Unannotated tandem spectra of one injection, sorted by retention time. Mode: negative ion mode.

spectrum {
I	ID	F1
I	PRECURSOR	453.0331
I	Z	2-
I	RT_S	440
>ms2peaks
60.993, int 11
64.488, int 8
79.038, int 7
88.747, int 8
143.010, int 23
213.014, int 42
215.564, int 9
215.599, int 14
302.172, int 7
453.034, int 100
}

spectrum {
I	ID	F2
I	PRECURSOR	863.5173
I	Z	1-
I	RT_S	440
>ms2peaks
89.965, int 35
213.014, int 93
216.044, int 65
216.068, int 100
261.047, int 40
390.341, int 41
754.843, int 44
}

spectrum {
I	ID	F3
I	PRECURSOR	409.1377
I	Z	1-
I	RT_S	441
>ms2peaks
65.984, int 17
68.922, int 21
125.872, int 31
126.880, int 57
235.780, int 21
356.286, int 18
402.744, int 17
409.138, int 100
}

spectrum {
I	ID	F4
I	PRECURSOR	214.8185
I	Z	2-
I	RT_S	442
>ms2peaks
116.995, int 23
128.995, int 34
153.128, int 19
166.992, int 71
175.001, int 18
194.987, int 100
195.005, int 23
197.118, int 23
218.945, int 20
218.967, int 22
}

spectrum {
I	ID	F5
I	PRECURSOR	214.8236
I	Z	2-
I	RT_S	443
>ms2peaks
60.931, int 24
116.995, int 18
122.893, int 16
125.872, int 18
128.995, int 26
153.128, int 14
166.992, int 67
194.987, int 100
195.006, int 21
197.118, int 19
}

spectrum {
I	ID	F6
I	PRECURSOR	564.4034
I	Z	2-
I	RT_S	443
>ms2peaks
59.502, int 7
59.933, int 7
60.929, int 11
66.190, int 7
78.958, int 9
135.487, int 7
146.973, int 7
214.997, int 61
224.070, int 14
339.327, int 100
}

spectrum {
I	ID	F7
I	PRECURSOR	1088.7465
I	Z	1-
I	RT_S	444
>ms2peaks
143.118, int 51
155.082, int 82
186.124, int 56
197.129, int 100
256.204, int 47
400.856, int 41
515.529, int 33
734.854, int 43
893.633, int 55
1088.741, int 61
}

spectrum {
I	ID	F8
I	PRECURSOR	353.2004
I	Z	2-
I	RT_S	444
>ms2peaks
53.077, int 4
96.959, int 33
101.937, int 5
137.304, int 5
206.164, int 5
216.496, int 22
224.837, int 5
266.987, int 8
332.991, int 6
353.200, int 100
}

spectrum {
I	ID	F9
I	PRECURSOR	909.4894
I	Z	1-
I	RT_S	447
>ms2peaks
112.136, int 56
116.062, int 51
302.235, int 100
327.226, int 58
372.705, int 56
472.169, int 49
}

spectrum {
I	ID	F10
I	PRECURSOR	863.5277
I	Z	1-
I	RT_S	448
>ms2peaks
95.896, int 39
98.023, int 40
192.127, int 44
213.014, int 100
218.835, int 87
218.857, int 84
438.468, int 47
448.678, int 51
}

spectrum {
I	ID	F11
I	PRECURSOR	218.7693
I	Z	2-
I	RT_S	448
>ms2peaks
60.991, int 38
68.464, int 18
88.423, int 18
132.989, int 27
154.992, int 28
170.987, int 51
178.993, int 67
190.991, int 40
198.980, int 100
198.999, int 77
}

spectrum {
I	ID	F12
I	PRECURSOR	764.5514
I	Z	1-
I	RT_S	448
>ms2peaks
60.991, int 48
60.994, int 64
117.835, int 37
156.914, int 48
202.888, int 36
292.251, int 51
484.044, int 39
764.553, int 100
}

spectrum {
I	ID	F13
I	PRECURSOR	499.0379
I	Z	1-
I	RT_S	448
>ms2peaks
53.643, int 17
60.866, int 26
61.644, int 17
79.454, int 15
81.842, int 17
84.422, int 16
213.014, int 25
215.284, int 56
215.310, int 66
453.032, int 100
}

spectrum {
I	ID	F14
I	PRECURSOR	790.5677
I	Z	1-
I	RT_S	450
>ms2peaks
218.952, int 100
416.935, int 46
465.434, int 43
467.150, int 60
}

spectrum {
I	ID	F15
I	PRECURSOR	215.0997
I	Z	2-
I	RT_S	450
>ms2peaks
50.202, int 14
60.641, int 24
116.995, int 30
125.872, int 41
128.995, int 38
166.992, int 70
186.999, int 15
194.987, int 100
195.005, int 24
218.946, int 38
}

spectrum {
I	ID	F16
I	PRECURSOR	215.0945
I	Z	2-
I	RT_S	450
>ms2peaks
60.639, int 17
122.893, int 39
125.872, int 22
128.995, int 19
133.427, int 17
166.992, int 78
186.897, int 29
194.987, int 100
195.005, int 24
218.939, int 40
}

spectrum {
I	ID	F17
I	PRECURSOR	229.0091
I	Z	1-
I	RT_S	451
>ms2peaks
229.009, int 100
}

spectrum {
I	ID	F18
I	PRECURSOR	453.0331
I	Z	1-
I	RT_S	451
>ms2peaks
60.993, int 16
72.040, int 6
143.011, int 16
213.015, int 45
239.012, int 7
302.235, int 13
388.314, int 7
453.033, int 100
}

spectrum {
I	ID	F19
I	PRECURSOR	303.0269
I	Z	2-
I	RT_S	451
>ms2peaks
56.518, int 12
60.992, int 19
72.738, int 13
216.989, int 37
217.168, int 18
247.391, int 13
254.985, int 24
257.022, int 100
262.992, int 21
282.981, int 46
}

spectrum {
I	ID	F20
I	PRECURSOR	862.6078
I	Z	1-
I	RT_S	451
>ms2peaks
60.989, int 100
102.873, int 50
213.014, int 75
375.461, int 66
631.409, int 69
683.655, int 69
}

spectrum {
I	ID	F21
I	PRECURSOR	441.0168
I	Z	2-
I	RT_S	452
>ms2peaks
60.993, int 14
66.241, int 5
80.322, int 7
84.936, int 6
96.959, int 9
103.354, int 6
104.467, int 6
152.483, int 5
311.557, int 6
441.017, int 100
}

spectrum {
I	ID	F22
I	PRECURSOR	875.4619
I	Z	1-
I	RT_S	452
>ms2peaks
106.070, int 42
180.999, int 49
218.938, int 100
226.924, int 51
233.840, int 51
279.234, int 98
291.320, int 54
}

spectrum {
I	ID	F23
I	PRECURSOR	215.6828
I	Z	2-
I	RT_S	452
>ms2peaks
54.705, int 35
56.375, int 35
56.692, int 36
60.993, int 60
122.893, int 37
125.872, int 57
128.995, int 36
157.862, int 58
166.992, int 64
194.987, int 100
}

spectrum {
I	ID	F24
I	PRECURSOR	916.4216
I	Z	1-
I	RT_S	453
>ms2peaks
78.958, int 58
201.202, int 56
278.939, int 52
295.991, int 67
302.192, int 100
321.252, int 55
399.109, int 52
703.195, int 76
715.416, int 64
723.663, int 58
}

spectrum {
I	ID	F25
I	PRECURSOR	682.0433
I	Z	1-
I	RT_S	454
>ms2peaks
53.990, int 31
60.993, int 71
68.965, int 26
130.990, int 30
289.251, int 35
302.193, int 66
453.034, int 100
}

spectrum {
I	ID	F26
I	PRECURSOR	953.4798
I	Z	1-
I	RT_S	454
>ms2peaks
70.919, int 39
210.773, int 44
256.721, int 49
279.234, int 85
302.193, int 100
338.174, int 49
703.732, int 65
800.639, int 50
}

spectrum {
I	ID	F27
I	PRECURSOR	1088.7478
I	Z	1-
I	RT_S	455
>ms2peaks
121.846, int 34
143.119, int 62
155.082, int 88
186.124, int 49
197.129, int 100
256.203, int 45
464.877, int 37
1088.741, int 46
}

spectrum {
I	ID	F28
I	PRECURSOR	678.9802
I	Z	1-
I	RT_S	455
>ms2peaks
166.993, int 100
286.704, int 11
314.988, int 21
563.199, int 13
650.460, int 12
678.978, int 19
}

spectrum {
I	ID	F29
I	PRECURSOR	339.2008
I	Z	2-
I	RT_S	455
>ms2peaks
60.693, int 3
65.991, int 3
183.012, int 9
217.447, int 10
250.993, int 3
278.985, int 4
290.986, int 3
298.994, int 6
318.983, int 4
339.200, int 100
}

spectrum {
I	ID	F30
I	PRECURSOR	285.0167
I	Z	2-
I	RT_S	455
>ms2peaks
51.501, int 8
60.991, int 16
68.063, int 7
68.401, int 7
115.333, int 7
132.335, int 7
216.988, int 22
244.985, int 31
257.021, int 100
264.988, int 39
}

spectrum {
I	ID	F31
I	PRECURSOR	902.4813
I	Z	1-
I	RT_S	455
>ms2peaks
103.920, int 70
120.926, int 53
253.989, int 59
279.232, int 74
302.182, int 100
564.374, int 57
649.961, int 54
703.784, int 64
704.563, int 58
}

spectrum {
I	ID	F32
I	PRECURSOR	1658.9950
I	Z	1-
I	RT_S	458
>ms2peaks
131.689, int 23
137.545, int 29
162.085, int 24
216.515, int 100
279.233, int 89
310.508, int 26
327.235, int 25
471.211, int 25
}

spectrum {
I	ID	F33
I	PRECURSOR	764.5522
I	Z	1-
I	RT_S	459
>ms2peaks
60.991, int 37
60.994, int 23
93.101, int 21
200.006, int 19
203.866, int 19
467.835, int 22
472.942, int 22
616.521, int 19
764.552, int 100
}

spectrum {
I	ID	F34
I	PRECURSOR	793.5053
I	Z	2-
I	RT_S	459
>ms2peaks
59.312, int 40
60.644, int 79
61.987, int 82
129.916, int 40
218.834, int 58
218.856, int 100
253.413, int 47
279.235, int 46
357.900, int 48
493.940, int 50
}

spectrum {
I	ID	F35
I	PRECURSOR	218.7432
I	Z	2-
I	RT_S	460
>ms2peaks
60.992, int 24
70.803, int 20
73.927, int 21
132.990, int 29
142.992, int 23
154.992, int 30
170.987, int 68
178.992, int 96
198.982, int 100
199.000, int 97
}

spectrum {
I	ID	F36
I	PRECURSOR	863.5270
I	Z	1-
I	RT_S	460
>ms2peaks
60.976, int 31
60.988, int 52
213.014, int 100
731.686, int 29
}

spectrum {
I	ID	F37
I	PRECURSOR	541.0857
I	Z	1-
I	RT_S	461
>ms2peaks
166.214, int 8
213.014, int 83
217.046, int 35
361.019, int 8
379.979, int 8
457.984, int 9
495.316, int 8
497.096, int 100
497.715, int 8
533.890, int 8
}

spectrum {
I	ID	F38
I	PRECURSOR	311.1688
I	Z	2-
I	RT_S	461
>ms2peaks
60.642, int 2
63.397, int 1
64.281, int 1
170.540, int 1
183.012, int 9
184.020, int 2
218.945, int 2
250.995, int 1
290.984, int 6
311.169, int 100
}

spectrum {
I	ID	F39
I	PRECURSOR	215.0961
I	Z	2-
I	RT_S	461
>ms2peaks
60.992, int 35
120.892, int 12
122.894, int 16
125.872, int 41
128.994, int 20
157.861, int 12
166.992, int 62
179.514, int 12
194.987, int 100
234.594, int 12
}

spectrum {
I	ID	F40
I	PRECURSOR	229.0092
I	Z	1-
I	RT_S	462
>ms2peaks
229.009, int 100
}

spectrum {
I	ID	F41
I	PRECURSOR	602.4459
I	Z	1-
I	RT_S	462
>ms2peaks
71.052, int 6
252.061, int 7
283.012, int 7
350.237, int 100
426.218, int 7
519.959, int 7
602.451, int 15
}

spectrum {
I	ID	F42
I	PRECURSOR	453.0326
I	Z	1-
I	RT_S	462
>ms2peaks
143.011, int 27
213.014, int 62
319.665, int 9
453.036, int 100
}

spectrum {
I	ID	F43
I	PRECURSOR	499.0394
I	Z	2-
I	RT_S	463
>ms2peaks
60.868, int 27
75.211, int 13
90.806, int 14
97.876, int 14
195.844, int 13
215.293, int 100
302.236, int 24
453.031, int 86
}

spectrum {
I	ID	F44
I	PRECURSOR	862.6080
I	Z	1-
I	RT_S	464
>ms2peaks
60.991, int 100
113.044, int 52
213.014, int 74
574.822, int 56
668.474, int 61
703.184, int 61
}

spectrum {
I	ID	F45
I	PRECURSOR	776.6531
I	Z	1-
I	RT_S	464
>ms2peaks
60.993, int 100
165.808, int 40
272.311, int 48
302.193, int 97
}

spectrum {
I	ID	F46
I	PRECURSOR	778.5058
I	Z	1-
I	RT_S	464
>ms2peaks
58.882, int 47
60.273, int 40
60.992, int 76
63.537, int 44
84.853, int 39
91.711, int 41
255.231, int 80
302.239, int 100
}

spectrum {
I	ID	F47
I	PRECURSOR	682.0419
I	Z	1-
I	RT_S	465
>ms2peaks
60.909, int 20
60.912, int 18
179.201, int 12
213.013, int 16
215.092, int 100
386.879, int 12
453.031, int 28
521.219, int 14
618.102, int 12
682.039, int 36
}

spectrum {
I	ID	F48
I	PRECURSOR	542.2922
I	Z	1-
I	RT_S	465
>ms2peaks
60.907, int 10
61.935, int 7
80.905, int 7
213.013, int 10
215.067, int 21
215.094, int 30
302.195, int 13
310.166, int 6
498.100, int 24
542.291, int 100
}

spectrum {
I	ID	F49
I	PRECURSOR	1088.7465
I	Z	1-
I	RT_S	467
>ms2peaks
101.071, int 46
143.118, int 43
144.103, int 54
155.082, int 72
186.122, int 45
197.128, int 100
282.182, int 42
302.190, int 42
461.013, int 33
508.352, int 36
}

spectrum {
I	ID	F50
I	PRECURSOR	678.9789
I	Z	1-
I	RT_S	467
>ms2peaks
50.944, int 8
60.992, int 16
166.992, int 100
266.755, int 9
314.987, int 15
343.389, int 8
}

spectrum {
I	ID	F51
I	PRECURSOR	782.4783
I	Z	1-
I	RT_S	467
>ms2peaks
60.994, int 100
114.061, int 42
292.311, int 38
302.193, int 60
}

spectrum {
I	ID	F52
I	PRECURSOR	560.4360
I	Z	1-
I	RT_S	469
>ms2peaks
60.994, int 17
79.956, int 9
196.893, int 8
412.724, int 9
516.954, int 8
560.435, int 100
}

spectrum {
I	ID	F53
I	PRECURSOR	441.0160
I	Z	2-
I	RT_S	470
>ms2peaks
60.819, int 11
215.667, int 35
343.503, int 6
441.017, int 100
}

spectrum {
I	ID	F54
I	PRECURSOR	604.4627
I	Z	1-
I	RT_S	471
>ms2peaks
60.994, int 14
190.988, int 6
302.192, int 10
333.206, int 7
350.237, int 72
352.239, int 10
392.248, int 14
421.964, int 7
506.270, int 6
604.464, int 100
}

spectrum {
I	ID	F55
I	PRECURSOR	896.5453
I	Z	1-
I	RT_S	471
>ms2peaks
156.976, int 28
217.154, int 100
222.763, int 32
301.215, int 29
419.899, int 34
435.430, int 30
475.311, int 30
836.810, int 28
}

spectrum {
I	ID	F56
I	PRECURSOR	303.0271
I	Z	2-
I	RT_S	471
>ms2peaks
53.820, int 10
139.853, int 11
181.489, int 10
213.429, int 10
216.988, int 36
217.161, int 35
254.985, int 20
257.021, int 100
262.995, int 12
282.982, int 36
}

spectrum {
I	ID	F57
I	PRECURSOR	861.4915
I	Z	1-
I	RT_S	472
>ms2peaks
213.016, int 68
218.939, int 100
218.959, int 50
298.209, int 52
747.627, int 49
}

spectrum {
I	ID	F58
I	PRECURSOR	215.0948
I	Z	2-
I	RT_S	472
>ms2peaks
71.386, int 15
116.740, int 14
116.995, int 21
122.893, int 18
125.872, int 22
128.995, int 31
166.992, int 57
186.897, int 20
194.988, int 100
218.942, int 35
}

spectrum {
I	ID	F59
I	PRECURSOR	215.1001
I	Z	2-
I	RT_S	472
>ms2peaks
116.489, int 18
116.995, int 29
122.893, int 32
125.872, int 38
128.995, int 33
157.863, int 19
166.992, int 78
194.987, int 100
195.006, int 22
218.932, int 38
}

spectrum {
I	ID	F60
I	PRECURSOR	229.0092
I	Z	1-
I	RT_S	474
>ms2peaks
229.009, int 100
}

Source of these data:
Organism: Mus musculus
Instrument: Thermo Q Exactive HF-X Orbitrap
Study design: Mice carrying the p53 K316P mutation, which shifts p53 toward the cytoplasm, show higher liver lipid levels. Liver lipidomics compared four wild type and four K316P mutant mice to probe the mechanism.
Method: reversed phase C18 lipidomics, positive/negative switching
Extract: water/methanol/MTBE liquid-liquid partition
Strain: C57BL/6J
Genotype: wild type
Material: liver
Study: p53 K316P mutation results in increased liver triglyceride levels and increased rates of de novo lipogenesis.
Accession: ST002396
